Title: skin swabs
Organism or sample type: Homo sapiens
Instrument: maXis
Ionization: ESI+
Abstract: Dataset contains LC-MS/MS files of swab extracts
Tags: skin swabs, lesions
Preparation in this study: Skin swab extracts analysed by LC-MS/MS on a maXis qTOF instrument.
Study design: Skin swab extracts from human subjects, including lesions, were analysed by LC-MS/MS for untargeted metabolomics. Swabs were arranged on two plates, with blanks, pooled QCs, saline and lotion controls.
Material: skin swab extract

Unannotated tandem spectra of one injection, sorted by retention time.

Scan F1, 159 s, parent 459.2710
89.057/35%;
131.068/7%;
133.085/100%;
134.091/9%;
177.112/79%;
179.119/7%;
191.085/6%;
191.106/7%;
207.115/6%;
221.134/58%;
265.164/39%;
283.175/9%;
309.188/9%;
338.216/10%;
353.229/10%;
354.211/8%;
371.223/11%;
391.212/8%;
397.205/9%;
415.256/7%;
443.204/12%;
443.304/7%

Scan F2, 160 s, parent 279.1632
86.097/50%;
86.110/22%;
87.099/26%;
103.057/5%;
117.067/24%;
120.078/100%;
121.084/17%;
166.084/68%;
219.093/17%;
233.161/5%;
233.870/17%;
234.169/20%;
235.180/16%;
241.042/15%;
267.999/17%

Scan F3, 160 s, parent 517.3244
102.090/4%;
103.039/5%;
116.065/4%;
174.112/35%;
175.109/7%;
218.136/41%;
262.134/4%;
262.167/18%;
263.167/7%;
306.193/28%;
307.198/8%;
323.181/5%;
325.112/5%;
350.216/16%;
352.228/5%;
394.239/25%;
395.254/8%;
438.255/5%;
482.283/6%;
500.307/100%;
501.314/26%;
502.322/10%

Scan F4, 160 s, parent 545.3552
160.098/9%;
204.119/17%;
218.135/6%;
248.146/17%;
262.164/20%;
263.175/7%;
292.180/9%;
336.203/12%;
337.196/6%;
340.182/5%;
350.219/14%;
380.231/14%;
394.240/10%;
424.252/6%;
438.264/5%;
497.234/7%;
500.307/26%;
501.309/17%;
502.319/11%;
512.312/10%;
530.315/100%;
531.321/20%

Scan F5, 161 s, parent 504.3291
89.058/2%;
117.068/1%;
133.087/7%;
175.090/1%;
177.111/2%;
204.121/1%;
215.139/1%;
221.140/1%;
225.008/1%;
242.083/1%;
283.177/1%;
308.195/1%;
321.242/1%;
415.242/1%;
458.299/1%;
459.280/18%;
460.284/7%;
461.284/1%;
486.288/7%;
487.297/2%;
501.334/1%;
504.336/100%

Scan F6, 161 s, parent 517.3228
131.066/6%;
133.092/7%;
190.102/6%;
203.129/7%;
218.126/7%;
262.164/52%;
263.164/19%;
294.193/6%;
306.191/38%;
307.190/18%;
308.207/14%;
350.217/18%;
351.218/14%;
394.240/12%;
438.287/8%;
473.275/9%;
480.169/6%;
482.288/7%;
500.306/100%;
501.316/38%;
502.316/12%;
515.278/8%

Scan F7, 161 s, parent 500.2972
128.058/9%;
133.082/11%;
174.109/11%;
218.136/25%;
227.141/10%;
262.160/35%;
263.172/10%;
292.169/12%;
297.063/10%;
306.188/100%;
307.192/12%;
308.205/16%;
321.080/10%;
334.176/9%;
350.210/20%;
351.226/9%;
394.237/25%;
458.282/12%;
459.267/14%;
483.293/16%;
486.288/53%;
497.234/45%

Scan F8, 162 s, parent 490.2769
103.036/47%;
121.087/12%;
133.083/15%;
147.063/22%;
191.087/14%;
221.129/17%;
235.114/33%;
265.155/15%;
267.962/11%;
295.191/9%;
318.895/11%;
323.167/18%;
327.197/9%;
346.991/9%;
356.221/19%;
427.250/12%;
455.243/18%;
473.208/13%;
473.256/100%;
474.263/29%;
475.268/12%;
487.288/11%

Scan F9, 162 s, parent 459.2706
89.058/49%;
133.086/100%;
175.094/9%;
176.097/6%;
177.111/70%;
179.109/5%;
221.138/15%;
222.147/6%;
239.142/6%;
246.184/7%;
248.028/6%;
256.111/6%;
265.173/7%;
283.185/5%;
311.187/6%;
327.207/10%;
353.213/6%;
369.048/6%;
371.219/6%;
403.996/5%;
416.276/5%;
443.255/7%

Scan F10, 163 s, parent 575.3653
204.122/8%;
234.127/5%;
248.145/11%;
278.157/5%;
292.173/30%;
293.175/5%;
322.186/5%;
336.202/24%;
337.200/8%;
380.223/15%;
381.235/5%;
502.321/9%;
512.305/9%;
530.316/100%;
531.319/33%;
532.325/6%;
560.331/30%;
561.322/6%

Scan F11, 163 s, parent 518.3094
103.035/22%;
133.090/20%;
147.063/14%;
153.107/14%;
173.076/10%;
191.083/12%;
218.135/22%;
221.144/14%;
262.165/22%;
320.913/10%;
402.203/10%;
425.066/10%;
445.030/13%;
473.258/100%;
482.131/10%;
482.308/17%;
498.780/10%;
499.279/17%;
500.313/15%;
512.191/12%;
515.446/23%;
516.158/11%

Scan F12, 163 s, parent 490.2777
89.059/7%;
103.036/16%;
104.052/3%;
133.085/12%;
163.092/3%;
177.111/5%;
191.090/5%;
221.138/3%;
235.114/4%;
279.149/4%;
427.252/3%;
473.258/71%;
474.263/26%;
475.264/7%;
490.282/100%

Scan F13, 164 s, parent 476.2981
81.032/10%;
89.062/11%;
133.084/16%;
134.089/8%;
177.109/47%;
343.200/10%;
359.940/8%;
366.994/8%;
371.234/18%;
374.251/11%;
386.054/7%;
457.276/11%;
459.214/7%;
459.275/100%;
459.344/8%;
460.273/22%;
461.288/15%;
473.222/8%;
473.254/9%;
473.283/11%;
474.249/14%;
474.280/21%

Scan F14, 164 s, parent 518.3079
86.057/49%;
97.039/33%;
102.052/40%;
103.038/34%;
133.085/31%;
163.078/52%;
199.092/25%;
209.069/43%;
239.147/50%;
284.136/41%;
314.889/27%;
342.242/34%;
350.156/36%;
364.226/45%;
383.231/36%;
390.953/27%;
473.232/81%;
473.260/56%;
485.336/29%;
486.321/29%;
500.257/42%;
500.306/100%

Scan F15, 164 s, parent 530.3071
127.036/27%;
133.084/30%;
186.111/32%;
204.116/28%;
220.162/32%;
228.119/45%;
241.086/28%;
246.133/31%;
248.148/72%;
292.167/36%;
293.173/36%;
336.195/100%;
348.992/27%;
361.122/29%;
367.054/30%;
380.227/30%;
401.142/32%;
424.259/33%;
461.895/32%;
486.300/69%;
502.314/27%;
523.236/44%

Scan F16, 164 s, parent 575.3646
86.096/24%;
153.064/20%;
248.148/28%;
263.116/20%;
279.061/15%;
282.148/14%;
292.175/52%;
322.194/17%;
336.193/38%;
388.736/19%;
418.059/15%;
459.265/19%;
502.293/13%;
512.326/27%;
530.316/46%;
530.413/14%;
531.313/31%;
552.349/17%;
555.149/14%;
559.236/14%;
560.327/100%;
565.631/24%

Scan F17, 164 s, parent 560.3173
174.110/31%;
175.114/10%;
207.107/10%;
218.130/21%;
262.165/45%;
291.118/11%;
306.153/19%;
306.190/16%;
319.050/13%;
350.218/12%;
351.214/10%;
394.239/10%;
438.263/29%;
482.288/17%;
498.240/10%;
502.335/10%;
526.329/12%;
542.312/10%;
544.335/100%;
545.339/39%;
557.340/11%;
560.323/18%

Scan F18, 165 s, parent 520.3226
89.057/5%;
133.083/27%;
177.110/17%;
500.309/5%;
503.306/100%;
504.308/18%;
505.308/6%;
518.312/7%

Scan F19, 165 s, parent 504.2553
89.056/40%;
103.037/15%;
130.079/11%;
133.084/100%;
134.089/10%;
147.061/10%;
175.090/11%;
177.111/77%;
203.123/10%;
221.140/16%;
235.114/11%;
265.162/23%;
280.142/10%;
283.180/12%;
297.243/11%;
353.229/11%;
415.259/21%;
416.277/11%;
441.228/28%;
485.289/15%;
487.238/52%;
488.225/10%

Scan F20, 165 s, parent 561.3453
87.052/5%;
174.110/23%;
209.013/5%;
218.139/39%;
230.160/4%;
244.126/5%;
262.167/23%;
263.181/5%;
306.187/16%;
307.195/7%;
350.216/23%;
351.217/6%;
394.243/24%;
427.280/5%;
438.267/18%;
456.259/7%;
482.286/8%;
498.986/5%;
516.301/5%;
526.326/7%;
544.331/100%;
545.328/26%

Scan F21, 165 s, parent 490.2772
103.036/91%;
119.071/41%;
149.113/72%;
191.097/41%;
228.886/53%;
261.132/48%;
289.987/57%;
309.068/44%;
329.060/38%;
371.247/41%;
372.161/40%;
383.249/45%;
409.104/49%;
431.100/43%;
437.283/38%;
442.237/58%;
471.301/61%;
473.241/46%;
474.260/48%;
485.934/69%;
488.293/59%;
490.276/100%

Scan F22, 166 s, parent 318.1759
159.086/45%;
173.040/12%;
205.095/100%;
211.127/55%;
245.131/46%;
246.133/38%;
249.216/35%;
256.131/25%;
301.124/58%;
301.151/91%;
301.176/43%;
303.166/42%;
310.734/11%;
311.372/17%;
316.127/65%;
316.162/27%;
316.192/22%

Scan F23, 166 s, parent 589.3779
160.095/6%;
204.119/12%;
218.135/15%;
248.146/17%;
262.168/12%;
292.177/19%;
306.193/10%;
307.197/11%;
336.202/14%;
350.216/9%;
380.225/11%;
394.246/15%;
395.233/5%;
424.253/8%;
438.265/8%;
468.280/6%;
512.311/6%;
544.331/42%;
545.338/11%;
546.347/8%;
574.342/100%;
575.344/19%

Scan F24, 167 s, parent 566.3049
116.067/41%;
121.037/40%;
129.067/34%;
239.130/64%;
261.130/100%;
306.183/32%;
307.189/44%;
349.178/35%;
351.218/36%;
354.991/35%;
371.221/63%;
385.228/41%;
412.198/36%;
416.233/42%;
511.268/35%;
512.273/32%;
518.249/38%;
518.284/70%;
546.349/49%;
548.284/36%;
564.347/83%;
564.716/60%

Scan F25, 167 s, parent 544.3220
113.076/20%;
133.089/29%;
195.118/16%;
218.138/57%;
262.168/78%;
299.204/15%;
306.191/94%;
350.175/25%;
350.213/100%;
350.272/15%;
351.216/44%;
394.246/80%;
399.837/16%;
438.269/35%;
454.949/15%;
503.305/59%;
507.493/29%;
509.990/15%;
530.306/47%;
539.103/15%;
541.276/86%;
542.263/44%

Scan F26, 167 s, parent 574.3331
160.095/15%;
204.125/30%;
220.152/15%;
248.148/77%;
249.146/14%;
265.178/12%;
292.174/94%;
293.191/18%;
319.089/13%;
336.197/100%;
337.196/18%;
380.225/100%;
381.226/25%;
396.245/13%;
424.250/87%;
425.270/17%;
468.272/28%;
530.308/38%;
531.312/23%;
546.345/20%;
547.353/13%;
558.311/14%

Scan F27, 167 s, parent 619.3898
204.119/14%;
234.130/7%;
248.151/25%;
264.175/5%;
292.171/30%;
293.170/5%;
308.204/13%;
336.198/32%;
337.200/5%;
366.206/5%;
380.228/28%;
381.232/5%;
424.255/15%;
468.265/8%;
468.296/8%;
546.352/14%;
556.321/5%;
574.341/100%;
575.349/16%;
576.359/9%;
604.346/12%;
605.359/6%

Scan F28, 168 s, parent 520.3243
89.058/7%;
133.084/12%;
177.111/6%;
221.138/5%;
503.306/74%;
504.308/18%;
505.308/4%;
520.332/100%

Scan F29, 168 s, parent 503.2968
89.058/37%;
117.112/8%;
133.084/100%;
175.113/8%;
177.110/85%;
178.113/10%;
221.137/31%;
239.146/13%;
265.166/33%;
283.175/8%;
309.188/11%;
310.191/12%;
327.211/10%;
328.208/9%;
353.208/15%;
371.232/13%;
415.254/9%;
456.274/7%;
459.270/28%;
459.332/9%;
487.290/14%;
488.291/14%

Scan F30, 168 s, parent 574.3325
204.124/32%;
205.124/13%;
206.125/15%;
248.151/54%;
248.188/13%;
249.149/14%;
264.161/24%;
292.175/56%;
293.182/15%;
308.212/19%;
336.202/100%;
337.199/21%;
380.226/71%;
381.232/24%;
394.238/19%;
409.256/15%;
424.263/46%;
512.308/15%;
534.074/14%;
546.440/13%;
558.310/19%;
561.539/13%

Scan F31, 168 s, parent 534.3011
103.037/25%;
133.083/8%;
151.093/3%;
163.098/3%;
175.091/3%;
177.109/9%;
188.126/3%;
192.098/3%;
193.086/3%;
219.114/4%;
229.125/3%;
235.112/3%;
250.162/4%;
279.140/3%;
309.201/4%;
323.166/3%;
337.212/3%;
499.266/3%;
517.279/42%;
518.289/10%;
532.282/4%;
534.309/100%

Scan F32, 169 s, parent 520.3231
103.038/8%;
103.078/8%;
133.085/25%;
147.074/7%;
148.070/7%;
177.100/13%;
227.079/7%;
236.133/9%;
265.096/6%;
318.085/6%;
323.229/6%;
354.210/6%;
371.221/9%;
439.922/6%;
474.214/6%;
503.058/6%;
503.287/54%;
505.312/13%;
517.282/13%;
517.359/7%;
518.296/16%;
520.318/100%

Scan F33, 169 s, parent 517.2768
89.057/26%;
103.036/80%;
133.085/86%;
137.053/22%;
147.061/25%;
174.060/22%;
175.092/20%;
177.111/75%;
191.090/86%;
192.104/24%;
222.133/25%;
235.119/38%;
284.177/25%;
299.096/23%;
309.190/29%;
415.252/23%;
453.292/25%;
456.214/29%;
457.261/20%;
499.275/20%;
501.263/23%;
503.299/100%

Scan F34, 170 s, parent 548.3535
103.035/36%;
131.071/27%;
133.090/100%;
147.073/29%;
219.149/41%;
222.140/41%;
222.985/29%;
228.172/34%;
265.170/25%;
277.891/43%;
297.150/28%;
309.194/35%;
324.179/30%;
325.149/32%;
327.195/40%;
335.265/33%;
359.242/32%;
397.233/42%;
422.834/54%;
514.278/26%;
529.263/39%;
531.281/62%

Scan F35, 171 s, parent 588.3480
133.088/7%;
195.105/7%;
218.136/23%;
262.164/43%;
263.164/8%;
264.181/6%;
306.190/93%;
307.192/14%;
350.213/100%;
351.223/17%;
352.254/10%;
394.240/82%;
438.272/18%;
481.150/6%;
494.283/7%;
547.336/10%;
570.338/7%;
572.359/6%;
574.327/16%;
585.291/14%;
586.291/13%;
588.354/64%

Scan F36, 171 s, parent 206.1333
76.074/100%;
102.052/54%;
115.072/42%;
115.957/32%;
163.940/33%;
170.127/20%;
188.130/83%

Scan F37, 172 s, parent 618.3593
160.098/4%;
241.105/4%;
248.151/9%;
249.166/5%;
292.172/15%;
294.182/4%;
308.196/5%;
335.134/4%;
336.196/15%;
337.192/8%;
371.233/4%;
380.225/15%;
417.225/4%;
424.250/16%;
440.299/5%;
468.268/5%;
469.272/6%;
574.345/10%;
590.355/6%;
590.382/7%;
601.374/5%;
618.367/100%

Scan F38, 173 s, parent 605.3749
87.042/9%;
129.052/12%;
131.063/10%;
143.065/9%;
176.903/14%;
177.107/8%;
191.087/9%;
218.134/12%;
235.119/15%;
297.065/14%;
306.197/11%;
320.178/11%;
350.215/23%;
394.243/35%;
438.261/8%;
439.271/14%;
456.281/9%;
511.672/9%;
588.259/9%;
588.365/100%;
589.371/17%;
602.331/16%

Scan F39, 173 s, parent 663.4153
204.120/16%;
227.060/17%;
248.150/40%;
293.177/16%;
336.198/47%;
337.205/24%;
352.244/16%;
380.225/61%;
396.262/15%;
424.260/20%;
457.130/16%;
468.278/16%;
478.017/18%;
523.113/19%;
568.305/20%;
590.392/16%;
618.364/100%;
619.364/53%;
622.023/42%;
648.381/80%;
649.376/23%;
658.152/20%

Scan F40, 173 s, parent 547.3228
89.059/13%;
115.038/9%;
132.071/10%;
133.081/30%;
143.073/11%;
177.109/41%;
221.140/21%;
249.137/10%;
251.150/11%;
266.151/9%;
293.162/11%;
337.201/14%;
338.211/18%;
353.223/21%;
416.268/10%;
441.269/12%;
502.319/9%;
507.981/12%;
528.292/13%;
531.313/14%;
532.319/12%;
547.328/100%

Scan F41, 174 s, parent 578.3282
89.062/11%;
103.036/45%;
119.074/12%;
133.084/30%;
133.107/16%;
175.090/12%;
177.114/36%;
196.086/13%;
214.971/13%;
235.020/14%;
255.000/13%;
275.173/13%;
294.183/12%;
394.868/11%;
411.222/10%;
481.032/10%;
503.295/12%;
521.215/12%;
534.281/10%;
561.311/100%;
561.372/10%;
562.329/24%

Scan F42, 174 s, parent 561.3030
93.059/12%;
103.038/40%;
131.067/10%;
133.086/36%;
133.115/12%;
177.111/45%;
178.112/10%;
191.088/22%;
219.120/19%;
235.112/13%;
265.103/11%;
279.145/12%;
279.185/11%;
295.173/11%;
295.263/11%;
353.226/10%;
367.193/10%;
459.288/10%;
526.048/10%;
547.329/58%;
547.375/10%;
561.309/100%

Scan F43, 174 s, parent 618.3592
103.039/53%;
173.129/37%;
178.120/44%;
211.173/46%;
241.107/64%;
247.930/41%;
248.147/54%;
248.940/48%;
265.104/39%;
298.167/38%;
320.172/49%;
377.163/32%;
439.048/39%;
440.254/43%;
456.032/53%;
468.292/34%;
539.998/33%;
557.056/46%;
584.327/47%;
600.307/54%;
602.369/33%;
618.359/100%

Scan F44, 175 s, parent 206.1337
80.945/10%;
99.093/9%;
110.067/8%;
147.002/7%;
159.065/5%;
170.115/14%;
171.121/8%;
186.945/8%;
206.136/100%

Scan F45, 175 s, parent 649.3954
134.105/4%;
174.109/10%;
218.134/10%;
226.897/4%;
262.165/27%;
264.190/7%;
285.126/6%;
306.191/35%;
307.199/6%;
350.216/45%;
351.234/5%;
394.240/43%;
395.244/11%;
438.266/36%;
439.272/13%;
482.290/13%;
526.317/10%;
527.322/7%;
611.669/5%;
632.382/100%;
633.392/46%;
634.382/7%

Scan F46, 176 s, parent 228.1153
167.064/15%;
169.092/6%;
187.924/10%;
193.124/15%;
211.093/12%;
228.119/100%

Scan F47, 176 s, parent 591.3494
87.041/2%;
89.058/19%;
131.071/2%;
133.084/22%;
134.086/3%;
175.094/2%;
177.110/25%;
221.139/11%;
222.140/2%;
228.122/2%;
235.115/2%;
265.158/3%;
309.190/5%;
327.202/2%;
371.227/4%;
397.241/2%;
415.257/2%;
442.275/2%;
485.308/3%;
503.309/5%;
547.331/3%;
591.357/100%

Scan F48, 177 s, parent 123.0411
81.516/15%;
91.263/12%;
123.040/100%

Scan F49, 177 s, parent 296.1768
80.052/22%;
89.057/49%;
103.073/11%;
117.097/12%;
133.084/100%;
134.092/13%;
155.097/23%;
178.119/13%;
181.052/12%;
202.056/11%;
221.137/21%;
222.137/9%;
228.115/9%;
234.011/10%;
239.139/14%;
249.118/14%;
250.106/14%;
255.099/9%;
262.096/8%;
263.141/10%;
275.270/13%;
279.118/9%

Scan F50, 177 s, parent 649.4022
157.983/14%;
218.133/16%;
262.159/21%;
266.145/11%;
266.843/9%;
350.218/32%;
377.244/12%;
394.243/18%;
395.243/17%;
401.161/12%;
438.265/41%;
439.266/9%;
459.067/10%;
461.861/11%;
479.343/10%;
483.317/10%;
536.300/10%;
555.959/9%;
573.042/12%;
631.341/10%;
632.383/100%;
646.101/11%

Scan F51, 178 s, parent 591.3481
89.057/30%;
133.082/64%;
159.096/8%;
160.102/9%;
177.109/100%;
177.165/13%;
178.111/23%;
221.135/10%;
228.129/12%;
247.140/8%;
293.179/9%;
309.186/17%;
381.214/9%;
440.308/17%;
441.264/18%;
485.298/11%;
503.307/8%;
512.235/8%;
547.331/14%;
575.338/19%;
576.331/12%;
589.358/9%

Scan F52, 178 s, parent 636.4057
89.055/5%;
177.113/5%;
195.108/4%;
211.139/5%;
219.140/6%;
242.892/5%;
258.931/6%;
309.182/4%;
330.091/4%;
336.201/5%;
337.931/6%;
353.221/4%;
355.207/3%;
464.015/3%;
528.177/3%;
571.389/4%;
589.377/3%;
591.365/9%;
616.291/3%;
618.275/4%;
618.373/15%;
636.415/100%

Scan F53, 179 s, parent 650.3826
103.035/22%;
131.069/38%;
133.081/50%;
164.915/27%;
173.126/20%;
175.075/28%;
175.107/18%;
177.112/68%;
207.118/21%;
218.130/20%;
245.097/29%;
265.177/29%;
308.211/18%;
321.093/44%;
329.017/25%;
364.934/21%;
412.988/32%;
463.300/25%;
547.348/31%;
551.294/22%;
602.074/43%;
635.381/100%

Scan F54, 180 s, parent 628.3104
117.069/15%;
159.965/12%;
193.088/13%;
203.110/20%;
205.050/19%;
207.106/12%;
212.088/12%;
228.119/23%;
359.152/18%;
391.916/20%;
401.237/13%;
402.042/12%;
426.053/16%;
435.230/16%;
442.135/12%;
448.960/13%;
534.203/17%;
560.216/29%;
569.314/62%;
570.315/23%;
571.312/13%;
628.320/100%

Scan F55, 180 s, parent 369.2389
103.072/72%;
131.071/33%;
133.083/51%;
147.100/36%;
168.127/29%;
175.119/28%;
191.129/33%;
224.105/27%;
234.146/34%;
248.145/51%;
253.164/30%;
268.267/31%;
292.171/39%;
328.704/32%;
334.179/32%;
337.177/52%;
337.204/26%;
338.703/30%;
350.229/32%;
353.713/100%;
354.210/33%;
369.242/50%

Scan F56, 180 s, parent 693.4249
133.081/11%;
135.077/8%;
218.138/12%;
262.161/32%;
306.189/79%;
350.220/53%;
351.226/9%;
353.121/9%;
394.251/33%;
438.269/36%;
439.274/10%;
482.294/55%;
526.327/14%;
527.312/9%;
570.352/12%;
571.356/13%;
604.732/8%;
658.423/10%;
676.410/100%;
677.413/55%;
678.412/9%;
679.427/10%

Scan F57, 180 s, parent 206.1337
102.053/100%;
145.929/73%;
147.132/79%;
149.062/31%;
160.988/25%;
188.132/78%;
189.134/78%

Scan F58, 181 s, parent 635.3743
87.041/6%;
89.057/17%;
133.084/37%;
175.093/3%;
177.106/10%;
178.116/4%;
219.117/3%;
221.134/6%;
223.150/5%;
265.165/6%;
266.181/3%;
279.163/3%;
353.218/6%;
371.223/6%;
397.244/5%;
441.265/4%;
529.326/3%;
547.336/5%;
591.350/5%;
619.326/5%;
620.328/3%;
635.383/100%

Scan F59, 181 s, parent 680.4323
89.057/7%;
102.048/2%;
133.084/13%;
134.089/2%;
177.114/5%;
219.136/2%;
240.121/1%;
292.177/3%;
336.160/1%;
394.243/3%;
413.035/2%;
420.243/2%;
487.342/1%;
494.139/2%;
561.788/2%;
628.977/2%;
635.382/8%;
636.385/4%;
662.338/1%;
663.030/2%;
663.377/2%;
680.439/100%

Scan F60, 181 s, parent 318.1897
89.057/95%;
90.060/14%;
102.068/10%;
112.071/6%;
124.077/9%;
133.084/100%;
151.093/15%;
155.102/13%;
169.008/7%;
177.110/40%;
187.078/4%;
193.052/17%;
195.103/11%;
199.118/9%;
218.137/4%;
221.144/10%;
249.145/7%;
272.010/9%;
276.810/5%;
283.141/6%;
295.689/7%;
309.184/5%

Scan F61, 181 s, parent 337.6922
87.041/16%;
89.058/66%;
119.081/15%;
133.083/100%;
166.092/22%;
173.074/30%;
177.116/20%;
208.092/13%;
227.057/19%;
232.123/26%;
233.070/13%;
240.107/18%;
245.068/15%;
262.169/18%;
265.160/16%;
276.872/14%;
294.678/19%;
318.196/15%;
318.697/22%;
319.197/15%;
329.188/45%;
329.692/31%

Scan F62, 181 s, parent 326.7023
89.058/100%;
89.080/8%;
90.049/9%;
90.060/11%;
117.088/18%;
127.161/6%;
133.082/47%;
155.035/10%;
164.926/8%;
166.088/11%;
175.097/8%;
177.112/17%;
199.125/22%;
221.136/16%;
265.161/20%;
285.104/13%;
286.124/7%;
287.106/9%;
309.139/7%;
309.186/10%;
318.191/17%;
321.143/5%

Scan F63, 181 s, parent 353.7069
89.058/31%;
91.051/26%;
133.082/56%;
159.090/100%;
172.096/22%;
204.123/36%;
211.110/22%;
248.149/67%;
264.185/39%;
276.140/20%;
278.113/31%;
279.101/31%;
291.166/38%;
292.180/36%;
303.073/18%;
324.021/24%;
331.189/12%;
335.167/44%;
336.194/37%;
336.212/36%;
352.157/32%;
352.195/20%
